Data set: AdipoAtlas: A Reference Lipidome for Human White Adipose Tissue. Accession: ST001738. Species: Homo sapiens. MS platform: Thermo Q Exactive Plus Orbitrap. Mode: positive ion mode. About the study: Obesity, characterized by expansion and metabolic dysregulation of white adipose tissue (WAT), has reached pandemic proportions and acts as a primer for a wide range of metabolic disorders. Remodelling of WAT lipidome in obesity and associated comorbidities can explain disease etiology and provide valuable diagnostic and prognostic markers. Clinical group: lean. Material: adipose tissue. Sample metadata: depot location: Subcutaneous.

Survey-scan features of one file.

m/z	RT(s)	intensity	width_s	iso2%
288.922	456	1.4e6	116	-
269.226	456	1.1e6	10	-
214.095	456	7.0e5	12	-
356.909	458	4.9e5	82	-
214.085	459	7.7e5	9	-
494.369	462	7.3e5	9	-
223.096	463	6.1e5	112	-
125.986	465	1.3e6	195	-
214.095	467	8.9e5	11	-
214.084	468	8.3e5	10	-
103.956	469	1.3e6	7	-
100.076	470	5.7e6	4	-
450.342	472	8.9e5	9	-
326.305	473	1.1e6	10	-
376.318	473	8.1e5	19	-
146.980	474	4.3e6	33	-
103.956	475	1.4e6	12	-
214.085	475	8.5e5	4	-
159.030	475	7.3e5	132	-
354.336	475	1.4e6	19	-
360.311	475	5.2e5	9	-
177.055	476	1.2e6	243	-
382.293	476	5.7e5	9	-
562.387	476	6.4e5	9	-
146.980	477	4.5e6	6	-
159.011	477	8.3e5	45	-
149.023	478	1.3e6	38	-
114.092	478	1.1e6	36	-
214.084	478	1.0e6	13	-
214.085	479	6.3e5	4	-
214.084	480	8.9e5	3	-
333.236	480	5.5e5	9	-
540.374	481	8.4e5	9	-
146.980	482	4.4e6	17	-
737.402	482	1.1e6	10	-
406.316	482	1.0e6	9	-
716.473	483	1.8e6	8	11
721.428	484	1.5e6	9	12
518.361	485	1.1e6	9	-
336.326	485	5.7e5	11	-
428.373	485	1.3e6	13	-
525.374	486	5.7e5	15	-
214.084	487	9.6e5	9	-
121.966	487	7.1e5	248	-
524.371	488	2.2e6	14	-
496.348	488	1.3e6	9	-
103.956	488	1.2e6	9	-
430.389	488	8.2e5	10	-
262.166	488	6.9e5	9	-
540.447	490	6.2e5	8	-
474.335	491	1.3e6	9	-
553.382	491	5.8e5	9	-
141.000	492	3.2e6	15	-
214.095	492	8.5e5	33	-
159.011	492	8.3e5	25	-
474.837	493	6.3e5	9	-
498.364	493	5.7e5	9	-
354.300	493	5.1e6	9	2
504.441	493	3.0e6	9	7
362.290	493	8.7e5	9	-
410.267	493	8.1e5	9	8
531.369	494	6.4e5	9	-
214.094	495	6.0e5	12	-
310.274	495	5.0e5	8	-
114.092	496	1.2e6	6	-
476.351	496	7.5e5	8	-
349.211	496	5.4e5	10	-
496.421	496	8.0e5	8	-
452.322	497	8.8e5	8	-
214.084	497	8.8e5	19	-
304.261	497	6.1e5	7	-
141.000	498	3.1e6	10	-
114.092	498	1.0e6	4	-
509.356	498	7.4e5	8	-
100.076	500	5.5e6	3	-
452.394	500	9.6e5	9	-
454.337	500	7.7e5	9	-
487.343	502	6.6e5	9	-
395.277	504	1.2e6	10	-
465.329	505	4.9e5	8	-
216.923	507	5.7e5	110	-
408.368	508	1.2e6	9	-
103.956	509	1.3e6	16	-
214.084	510	9.3e5	12	-
149.023	512	1.4e6	25	-
364.342	514	1.7e6	9	-
393.199	514	1.1e6	11	-
347.315	514	7.5e5	9	-
325.211	514	7.1e5	7	-
758.562	514	6.1e5	8	13
104.107	514	3.2e6	14	-
546.353	514	2.9e6	9	4
387.182	514	7.5e5	12	-
141.000	515	3.5e6	13	-
114.092	516	1.3e6	21	-
714.536	516	5.7e5	9	10
214.084	517	8.8e5	5	-
353.266	517	4.6e6	10	2
223.096	517	7.3e5	44	-
103.956	518	1.2e6	5	-
320.316	519	1.4e6	9	-
103.956	519	1.3e6	2	-
303.289	521	1.7e6	10	-
308.295	522	8.1e5	9	-
506.457	522	2.4e6	10	7
103.956	523	1.2e6	3	-
146.980	525	4.5e6	31	-
104.107	525	2.5e6	11	-
114.092	525	1.1e6	6	-
758.483	525	8.5e5	8	16
363.253	525	6.3e5	19	-
670.510	525	5.7e5	9	-
214.084	526	9.2e5	14	-
386.326	526	2.5e6	10	-
626.483	528	8.2e5	8	-
357.300	530	1.9e6	8	-
395.256	530	1.7e6	11	9
374.326	530	1.6e6	8	-
214.095	530	8.7e5	30	-
382.292	530	5.4e5	10	-
141.000	531	3.4e6	14	-
177.055	531	1.3e6	69	-
146.980	534	4.4e6	7	-
103.956	534	1.4e6	13	-
582.457	535	9.3e5	9	13
100.076	539	5.4e6	3	-
149.023	539	1.5e6	36	-
105.954	539	6.7e5	79	-
538.431	540	1.6e6	8	-
159.011	540	9.1e5	30	-
141.000	541	3.3e6	24	-
214.084	541	1.1e6	17	-
601.439	541	5.7e5	8	-
540.426	542	7.9e5	10	-
214.095	544	8.2e5	12	-
146.980	544	4.4e6	10	-
103.956	544	1.4e6	19	-
520.463	545	5.5e5	10	-
494.405	545	1.8e6	9	-
540.439	545	5.0e5	10	-
214.095	546	8.0e5	7	-
579.426	546	7.6e5	9	-
519.460	547	2.9e6	10	-
219.174	547	6.8e5	13	-
223.096	547	6.3e5	4	-
495.408	547	5.8e5	9	-
214.084	549	9.2e5	3	-
557.413	550	9.0e5	9	-
363.250	550	3.1e6	8	2
342.272	550	8.5e5	8	-
146.980	551	4.6e6	9	-
341.269	552	3.8e6	9	-
117.018	552	1.3e6	8	-
229.143	552	1.0e6	9	-
379.224	552	6.8e5	8	-
450.379	552	2.6e6	9	-
158.964	553	5.2e5	46	-
535.400	554	1.2e6	8	-
114.092	554	1.1e6	28	-
451.382	554	6.2e5	9	-
520.421	555	7.1e5	9	-
214.084	555	8.9e5	10	-
570.421	555	5.5e5	8	-
382.352	555	5.4e5	11	-
114.092	557	1.2e6	4	-
513.889	557	9.2e5	8	-
468.441	557	7.7e5	11	-
146.980	558	4.6e6	3	-
513.387	558	1.5e6	8	-
382.380	558	1.0e6	7	-
214.095	558	8.7e5	25	-
407.355	558	6.8e5	8	-
382.357	558	6.7e5	6	-
420.324	559	4.5e6	11	8
364.357	559	1.1e6	9	-
334.310	559	3.0e6	12	5
266.284	559	1.4e6	8	-
213.185	559	9.9e5	8	-
548.408	559	7.4e5	9	-
785.710	560	3.4e6	7	13
491.374	560	1.3e6	8	-
374.326	560	1.1e6	8	-
389.326	560	5.9e5	9	-
357.300	560	4.8e5	9	-
763.728	560	6.4e5	6	15
116.107	561	5.3e5	6	-
146.980	562	4.3e6	4	-
141.000	562	3.2e6	4	-
114.092	562	1.2e6	19	-
476.394	562	8.1e5	9	-
228.196	562	8.0e5	10	-
159.011	563	9.7e5	25	-
526.395	563	6.9e5	8	-
158.154	563	6.5e5	461	-
469.361	564	9.9e5	4	-
223.096	564	7.1e5	17	-
464.410	565	5.0e5	9	38
468.357	565	1.8e6	10	-
214.084	565	1.0e6	13	-
215.089	566	1.1e6	203	-
